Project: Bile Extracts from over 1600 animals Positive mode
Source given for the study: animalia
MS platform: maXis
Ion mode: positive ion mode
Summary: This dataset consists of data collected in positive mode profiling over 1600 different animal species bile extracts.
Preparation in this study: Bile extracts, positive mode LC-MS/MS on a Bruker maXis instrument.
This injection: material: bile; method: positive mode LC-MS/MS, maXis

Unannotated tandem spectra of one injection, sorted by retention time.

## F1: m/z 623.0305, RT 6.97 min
[540.010,100]; [623.031,82]; [301.139,58]; [477.992,35]; [558.019,33]; [393.970,31]; [455.992,27]; [475.992,19]; [415.964,19]; [413.977,17]; [541.019,12]; [327.075,12]; [351.957,11]; [349.059,10]; [395.967,9]; [184.073,8]; [331.950,8]; [539.914,6]; [291.941,6]; [373.961,5]; [333.952,5]; [457.975,5]

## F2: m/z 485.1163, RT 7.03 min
[263.050,100]; [483.312,71]; [114.043,69]; [375.164,58]; [451.271,52]; [228.178,51]; [125.961,49]; [326.251,48]; [147.089,48]; [256.259,48]; [441.331,48]

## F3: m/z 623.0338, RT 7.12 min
[540.004,100]; [623.034,92]; [301.138,80]; [477.987,44]; [343.188,42]; [558.019,33]; [475.990,29]; [393.968,26]; [413.969,20]; [455.988,19]; [415.971,18]; [331.952,17]; [289.945,15]; [344.195,15]; [351.958,14]; [541.017,11]; [245.078,11]; [290.932,11]; [353.950,10]; [373.968,9]; [184.071,9]; [540.986,9]

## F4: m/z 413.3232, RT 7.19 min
[413.321,100]; [301.139,15]; [151.083,9]; [396.382,8]; [397.418,6]; [184.072,6]; [245.149,5]; [121.103,5]; [143.085,5]

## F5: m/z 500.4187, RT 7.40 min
[500.418,100]; [482.409,58]; [216.114,50]; [483.414,21]; [217.116,12]; [484.416,3]; [483.318,2]; [126.024,2]; [482.236,1]

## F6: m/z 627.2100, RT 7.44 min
[301.138,100]; [302.146,15]; [349.047,10]; [560.274,5]; [301.073,5]; [625.047,4]; [350.068,3]; [146.988,3]; [624.028,3]; [349.255,3]; [561.269,2]; [245.077,2]; [367.049,2]; [303.090,2]

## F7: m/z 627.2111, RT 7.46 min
[301.142,100]; [302.146,14]; [349.058,13]; [146.981,5]; [624.041,4]; [561.276,3]; [301.210,3]; [350.051,3]; [303.154,3]; [216.925,3]; [567.358,3]; [342.166,2]; [560.260,2]

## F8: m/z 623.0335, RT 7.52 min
[540.007,100]; [623.031,80]; [477.987,49]; [558.018,36]; [455.985,27]; [393.975,24]; [301.139,23]; [475.991,20]; [413.977,14]; [331.957,13]; [415.976,10]; [351.959,10]; [415.948,9]; [541.005,9]; [373.965,7]; [559.001,6]; [411.980,6]; [353.958,6]; [247.930,6]; [329.963,6]; [287.952,6]; [333.948,6]

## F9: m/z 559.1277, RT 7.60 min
[559.128,100]; [557.502,8]; [557.429,3]; [159.085,2]; [539.494,2]; [543.494,2]

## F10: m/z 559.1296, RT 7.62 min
[559.128,100]; [557.504,2]; [225.057,1]; [223.057,1]; [540.485,1]; [357.070,1]; [285.016,1]; [557.430,1]

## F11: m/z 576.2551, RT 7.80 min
[301.140,100]; [576.259,14]; [302.146,10]; [301.047,3]; [184.070,3]; [355.178,3]; [574.425,3]; [319.154,2]; [220.050,2]

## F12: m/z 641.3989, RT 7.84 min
[301.139,100]; [363.248,61]; [251.123,29]; [302.144,20]; [364.249,18]; [576.220,6]; [301.056,6]; [252.102,6]; [226.956,5]; [200.966,5]; [315.143,4]; [365.206,4]; [365.125,4]; [139.001,4]; [639.406,4]; [164.992,4]; [239.168,4]; [626.449,3]; [165.094,3]; [114.060,3]; [317.187,3]; [387.248,3]
